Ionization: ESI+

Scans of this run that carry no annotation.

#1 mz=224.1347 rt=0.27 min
       质荷比       相对强度
    91.053        100
   165.054         75
    93.070         68
   121.064         37
   121.079         21
    93.086         15
   165.069         13
   194.057         11
    92.054         11
   120.052         11
   177.097         11
   135.968         11
    90.047         10
    95.049         10
    99.082         10
   120.064         10
   151.133         10
   166.060         10
   154.962          9
   117.020          9
   163.028          9
   163.038          9
   170.914          8
   221.986          8
   102.886          7
   104.060          7
    81.031          7
   102.046          7
   162.112          7
   105.045          6
   140.947          5

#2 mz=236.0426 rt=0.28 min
       质荷比       相对强度
   176.983        100
   125.003         34
   132.995         31
   177.003         27
   195.001         25
   175.009         21
   193.029         19
   158.987         18
   193.019         16
   175.018         16
   158.973         15
   136.952         14
   175.053         10
   195.024         10
    72.938         10
   149.003         10
   106.996          9
   131.086          9
   161.890          9
   153.973          9
   167.985          9
    77.035          9
   106.977          9
   178.994          9
   135.947          8
    78.997          8
   146.975          8
   157.962          8
   167.020          8
   207.038          8
   125.965          7
   184.958          7
   159.983          7
    89.964          7
   118.981          7
   128.061          7

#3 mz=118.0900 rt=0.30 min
       质荷比       相对强度
    99.949        100
    90.947         72

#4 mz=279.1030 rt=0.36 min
       质荷比       相对强度
   176.984        100
   149.024         79
   153.955         48
   236.034         28
   178.999         26
   194.995         26
   136.951         25
   219.057         21
   148.988         17
   177.981         15
   165.985         15
   158.975         14
   203.001         12
   238.050         11
   136.964         11
   121.032         11
   136.989         11
   133.960         10
   201.044         10
   177.005         10
   220.038         10
   223.028          9
   195.996          9
   154.073          8
   132.999          8
   154.964          8
   132.991          8
   205.016          8
   114.988          7
   154.136          7
   114.982          7
   171.033          7
   132.959          7
   135.949          7
   172.016          6
   191.992          6

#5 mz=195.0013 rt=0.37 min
       质荷比       相对强度
   107.047        100
   135.043         96
   135.058         27
   155.974         26
   148.077         24
   149.014         24
   153.954         22
   112.066         21
   125.003         21
   107.061         21
   136.045         20
   137.050         16
   125.998          9
   135.136          9
   157.058          8

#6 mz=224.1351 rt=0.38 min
       质荷比       相对强度
   165.055        100
    91.053         67
    93.071         50
   121.070         29
   122.068         25
   119.065         18
   166.058         18
   119.047         18
   125.002         15
   155.974         10
   103.068          9
    93.107          8
   120.067          8
    88.954          8
    92.060          8
    94.073          8
   169.030          7
    77.037          7
   122.036          7
   138.971          7
   163.002          7
   121.081          6
   131.973          6
   169.102          6
   104.055          5
   151.958          5
   105.070          5
   184.991          5
    95.043          4
   165.144          4
   135.982          4

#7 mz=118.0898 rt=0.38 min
       质荷比       相对强度
   118.087        100
   116.037         14
    98.992          9
    87.091          5

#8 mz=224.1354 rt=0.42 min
       质荷比       相对强度
   165.054        100
   121.065         90
    93.069         53
   103.053         35
    77.037         30
    94.073         25
   119.049         22
   163.039         22
    93.079         20
   165.065         20
    91.063         15
   166.056         15
    95.046         14
   220.879         13
   121.007         13
   136.034         13
   123.944         12
   189.139         11
   193.989         11
   103.086         11
   161.910         11
   163.129         11
   166.066         11
   168.008         11
   148.993         11
   212.952         11
   134.963         10
   149.025         10
   152.992         10
   119.033         10
   216.954         10
    76.032          9
   106.062          9
    91.053          8
   135.043          8
   166.972          7

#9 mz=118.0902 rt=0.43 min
       质荷比       相对强度
   118.088        100
    96.017         11
   103.516          7
    88.350          2

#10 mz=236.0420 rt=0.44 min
       质荷比       相对强度
   152.999        100
   176.984         99
   125.004         99
   136.948         44
   193.029         37
   172.012         26
    97.007         21
    97.023         21
   178.974         21
   221.895         21
   229.962         21
   139.018         21
   117.968         20
   193.041         19
   135.975         19
   153.957         19
   163.981         19
   203.010         19
   175.972         18
   193.982         18
    90.947         17
   176.074         17
   119.039         16
   138.969         16
   167.077         16
   217.159         15
   132.998         14
   162.981         14
   177.990         14
   182.981         12
   165.024         11
   185.047         11
   200.852         11
   135.933         10
   175.021          9
   195.985          9

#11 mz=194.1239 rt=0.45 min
       质荷比       相对强度
   135.044        100
   107.051         23
   133.063         20
   106.992         17
   163.061         13
   138.070         10
   160.984         10
   123.946          9
   165.033          9
   179.105          9
   138.081          8
   158.207          8
   147.021          8
   151.937          8
   133.967          7
   107.988          5
   134.992          5

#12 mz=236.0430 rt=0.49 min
       质荷比       相对强度
   176.984        100
   175.022         68
   125.003         51
   194.993         35
   193.027         33
   152.998         32
   154.964         32
   136.954         28
   117.957         27
   177.988         27
   196.005         23
   202.014         19
   169.024         19
   134.983         18
    97.007         17
   151.044         16
   177.068         16
   217.202         16
   191.155         15
   117.970         15
   177.036         15
   189.927         15
   130.985         14
   193.103         14
   105.971         14
   173.990         14
   195.189         13
   114.986         12
   118.939         12
   185.008         12
   102.947         12
   179.973         12
   130.974         11
   136.878         11
   155.958         11
   193.989         11

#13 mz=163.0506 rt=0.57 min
       质荷比       相对强度
   135.048        100
   145.034         80
   147.092         74
    99.027         57
   155.118         50
   117.040         48
    99.035         32
   121.965         30
   158.057         28
   121.017         27
   136.072         26
   137.050         26
   137.007         25
    84.967         24
   116.984         24
   143.976         23
   147.028         23
   159.071         23
   150.971         22
    92.055         21
   121.076         21
   146.050         21
   153.055         21
   100.038         20
   127.081         20
   133.099         20
   123.014         19
   102.978         18
   135.147         14
   155.149          8
   135.017          6

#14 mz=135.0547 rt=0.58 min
       质荷比       相对强度
   116.070        100
   105.038         32
   114.055         15
    97.085         14
   121.035         14
   107.053         13
   135.053         12
    82.046         12
   101.028         12
   106.040         10
   107.950         10
   106.067          8
    97.988          5

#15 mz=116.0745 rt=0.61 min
       质荷比       相对强度
   116.072        100
    97.077         45
    98.064         14
    97.090          7

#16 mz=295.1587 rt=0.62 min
       质荷比       相对强度
   259.129        100
   116.070         60
   277.139         40
   260.112         26
   209.009         26
   242.101         22
   211.107         20
   241.119         17
   260.132         14
   198.110         14
   144.065         13
   114.054         11
   116.081         10
   162.074          8
   216.119          6
   193.097          6
   128.071          6
   214.106          6
   164.091          6
   198.126          5
   259.170          5
   278.143          4
   133.095          4

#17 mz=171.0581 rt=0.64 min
       质荷比       相对强度
   124.084        100
    96.066         80
    95.058         48
   160.111         28
   109.064         23
    83.070         22
   131.973         21
   153.066         16
    86.909         14
   155.193         10
   134.045          6

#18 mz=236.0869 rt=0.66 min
       质荷比       相对强度
   149.012        100
   162.043         80
   176.058         62
   151.010         13
   178.060          8
   133.014          7
   150.013          6
   192.087          6
   177.065          5

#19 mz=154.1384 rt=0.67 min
       质荷比       相对强度
    95.060        100
   110.070         27
   137.095         14
   122.071         14
    83.061          8
    93.043          7
   152.120          6
    81.047          6
   136.088          5
   109.077          5
    96.064          4

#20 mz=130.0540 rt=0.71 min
       质荷比       相对强度
    84.045        100
    85.048         13
    85.028          9

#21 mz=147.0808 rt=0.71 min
       质荷比       相对强度
    84.045        100
   102.055         12
   130.050         12
    85.048          5

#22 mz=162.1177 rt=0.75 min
       质荷比       相对强度
   103.039        100
   102.092         49
    85.027         22
    98.059          5

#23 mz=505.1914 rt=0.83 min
       质荷比       相对强度
   162.076        100
   144.065         19
    98.060         16
   116.071         10
   163.079          6
   163.083          5

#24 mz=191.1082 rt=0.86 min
       质荷比       相对强度
   127.088        100
    84.081         56
   100.076         24
   173.091         18
   128.071         10
    98.061          9
    84.045          8
    85.027          8
   110.059          7
   128.090          6
   130.050          5
   144.034          5

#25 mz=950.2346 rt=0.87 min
       质荷比       相对强度
   204.087        100
   608.086         35
   186.075         26
   138.058         17
   609.091         15
   168.067         14
   205.088         13
   405.013         10
   204.115          7
   546.204          6

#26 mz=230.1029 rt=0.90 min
       质荷比       相对强度
   186.076        100
   127.032         42
   172.060         33
   186.107         22
   142.085          7
   144.065          6
   126.055          6
   158.082          6
    96.080          4

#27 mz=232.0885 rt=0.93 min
       质荷比       相对强度
   186.076        100
   172.060         28
   127.033         16
   187.079         12
   142.087          9
   168.064          6
   158.082          5
   126.053          5
    96.081          5
   144.066          5

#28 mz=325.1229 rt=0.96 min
       质荷比       相对强度
   112.050        100
   240.089         19
   188.986         17
   306.122         16
   188.982         15
   260.117         13
    95.024         11
   306.134         11
   226.973         10
   232.992          9
   174.075          8
   176.990          8
    99.044          7
   149.022          7
   104.071          5
   200.069          5
   113.052          5
   162.076          5
   200.134          5
   117.068          5
   241.965          5
   122.026          5
   148.038          5
   211.111          5
   248.092          5
   308.141          5
    90.948          4
   261.115          4
    82.052          4
   144.957          4
   149.002          4
   227.011          4
   241.137          4
   136.977          4
   171.160          4
   178.072          4

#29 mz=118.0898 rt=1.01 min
       质荷比       相对强度
   118.087        100
   116.072         11
    88.929          7

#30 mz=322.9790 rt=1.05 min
       质荷比       相对强度
   206.962        100
    97.028         95
   177.954         94
   175.940         67
   231.968         66
   203.972         63
   134.977         49
   108.960         45
   205.950         44
   306.115         38
   177.972         34
   259.968         33
   277.964         33
   288.103         31
   122.060         30
    90.949         30
   145.097         30
   165.987         28
   228.034         28
   271.156         27
   130.049         26
   159.049         25
   260.972         25
   202.014         24
   205.982         24
   260.109         24
    86.952         23
   136.955         23
   222.011         23
   243.977         23
   259.063         23
   277.975         23
   306.139         23
   126.056         23
   152.986         23
   163.004         23
